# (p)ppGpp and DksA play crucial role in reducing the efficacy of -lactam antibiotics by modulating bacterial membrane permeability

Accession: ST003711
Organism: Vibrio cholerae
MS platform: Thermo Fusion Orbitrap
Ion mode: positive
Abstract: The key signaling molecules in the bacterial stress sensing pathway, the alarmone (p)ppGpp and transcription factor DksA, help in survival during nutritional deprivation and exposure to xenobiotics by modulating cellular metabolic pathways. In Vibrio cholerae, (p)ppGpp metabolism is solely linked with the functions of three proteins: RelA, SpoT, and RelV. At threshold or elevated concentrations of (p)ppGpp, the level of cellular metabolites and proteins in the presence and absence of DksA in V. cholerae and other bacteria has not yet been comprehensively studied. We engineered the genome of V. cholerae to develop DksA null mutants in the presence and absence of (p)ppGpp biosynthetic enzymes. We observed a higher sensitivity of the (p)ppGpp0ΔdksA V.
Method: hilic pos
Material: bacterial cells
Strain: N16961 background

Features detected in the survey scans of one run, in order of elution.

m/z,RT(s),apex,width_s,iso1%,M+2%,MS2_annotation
721.0549,135,2.5e5,26,-,-,
716.0606,135,2.2e5,26,-,-,
551.0618,135,2.1e5,23,-,-,
446.0538,135,1.9e5,25,-,-,
499.0570,135,1.8e5,25,-,-,
391.0535,135,1.7e5,25,-,-,
393.0506,135,1.7e5,25,-,-,
444.0568,135,1.7e5,25,25,-,
501.0540,135,1.4e5,25,9,44,
497.0600,135,1.3e5,26,17,-,
376.2595,135,1.3e5,7,-,-,
874.0736,135,1.2e5,25,-,-,
448.0509,135,1.2e5,25,11,36,
875.0721,135,1.1e5,19,73,47,
289.0411,135,1.1e5,25,-,-,
605.0636,135,1.1e5,25,55,105,
177.0435,137,2.7e5,25,-,-,
179.0406,137,2.7e5,25,-,-,
342.0444,137,1.9e5,25,-,-,
304.3000,140,2.5e6,9,22,2,C21H38N [M]+
258.1085,142,1.7e5,9,9,-,C10H16N3O5+
231.1704,144,7.3e5,9,12,-,C11H23N2O3+
252.1091,144,4.7e5,11,10,-,C10H14N5O3+
124.0394,146,1.3e7,7,5,-,C6H6NO2+
432.2381,146,5.5e5,7,29,-,
112.8959,146,3.6e5,47,-,-,
473.2646,146,3.5e5,5,29,-,
538.2435,146,3.4e5,5,33,-,
393.2860,146,3.4e5,7,22,-,
415.2116,146,3.3e5,7,27,-,
302.2075,146,1.4e5,11,16,-,
282.1197,146,1.2e5,14,12,-,
136.0619,147,2.2e6,16,6,-,C5H6N5+
453.1675,147,1.7e5,7,30,-,
272.1003,149,6.2e5,10,11,-,
170.0925,151,1.7e5,17,8,-,Histidine methyl ester; C7H11N3O2 [M+H]+
195.0989,151,1.5e5,19,8,-,
182.1036,151,1.4e5,19,12,-,
137.0459,153,1.8e7,17,5,-,
175.0017,153,6.0e6,19,6,8,
273.0843,153,6.4e5,16,11,-,C10H9N8O2+
159.0278,153,4.2e5,19,6,-,
138.0429,153,2.4e5,17,6,-,
212.9576,153,2.2e5,17,9,14,
356.9653,153,2.0e5,19,12,46,
326.1096,154,9.9e5,28,13,-,
311.0402,154,3.1e5,17,13,7,C10H8KN8O2+
256.2999,156,1.2e5,9,19,-,
364.0654,158,4.6e5,26,-,-,
404.1426,158,2.4e5,16,19,-,
291.0491,163,6.4e5,19,-,-,
227.1026,163,1.7e5,12,14,-,C10H15N2O4+
332.2180,165,1.6e5,11,13,-,
217.1547,167,1.7e5,9,10,-,
268.1042,168,7.5e6,21,11,1,
269.1015,168,1.3e5,21,11,-,
258.2793,170,1.1e6,9,17,1,
288.1918,170,2.2e5,9,15,-,C13H26N3O4+
274.2741,172,1.4e5,11,18,-,C16H36NO2+
276.1079,175,9.2e6,9,12,1,C11H18NO7+
314.0638,175,8.3e6,9,12,7,
589.1643,175,2.3e6,7,24,5,
573.1903,175,1.2e6,7,24,4,
321.1657,175,8.3e5,9,13,-,C13H25N2O7+
298.0898,175,8.0e5,9,12,-,C11H17NNaO7+
352.0195,175,4.7e5,9,11,14,
551.2082,175,4.5e5,7,26,-,C22H35N2O14+
186.0761,175,3.2e5,9,9,-,C8H12NO4+
138.0550,175,2.1e5,9,-,-,C7H8NO2+
336.0455,175,1.5e5,9,12,-,
627.1200,175,1.3e5,7,-,-,
334.1610,177,1.1e6,9,15,1,
425.9521,177,1.3e5,9,14,48,
387.1510,179,2.6e5,7,-,-,
359.2288,181,2.1e5,7,16,-,C16H31N4O5+
302.1964,184,1.0e7,7,16,1,
233.1496,184,5.3e5,7,11,-,
220.1180,184,4.7e5,7,-,-,pantothenic acid; C9H17NO5 [M+H]+
258.1700,184,2.2e5,7,-,-,C13H24NO4+
345.2132,188,1.5e5,7,21,-,C15H29N4O5+
112.0507,190,4.9e6,16,4,-,
230.2479,190,4.6e6,9,16,-,
223.0939,190,3.0e6,16,9,-,C8H11N6O2+
219.1339,190,3.6e5,7,8,2,
341.2910,190,2.5e5,7,21,-,C18H37N4O2+
290.1710,190,1.9e5,9,13,-,C12H24N3O5+
203.1390,190,1.1e5,7,-,-,
139.0503,191,2.9e6,7,7,-,Urocanic acid; C6H6N2O2 [M+H]+
186.2216,191,1.6e5,7,-,-,
202.2166,193,7.5e5,7,-,-,
288.2533,193,5.5e5,7,-,-,C16H34NO3+
150.0065,193,4.9e5,19,4,8,
174.1853,193,3.3e5,5,-,-,
221.1698,193,2.4e5,11,33,-,
339.1411,193,1.6e5,14,15,-,
130.1591,193,1.6e5,7,-,-,
441.3324,193,1.4e5,9,23,-,
251.1853,195,1.2e5,339,-,-,
114.8928,197,1.4e5,11,-,-,
74.0602,198,1.2e5,11,-,-,
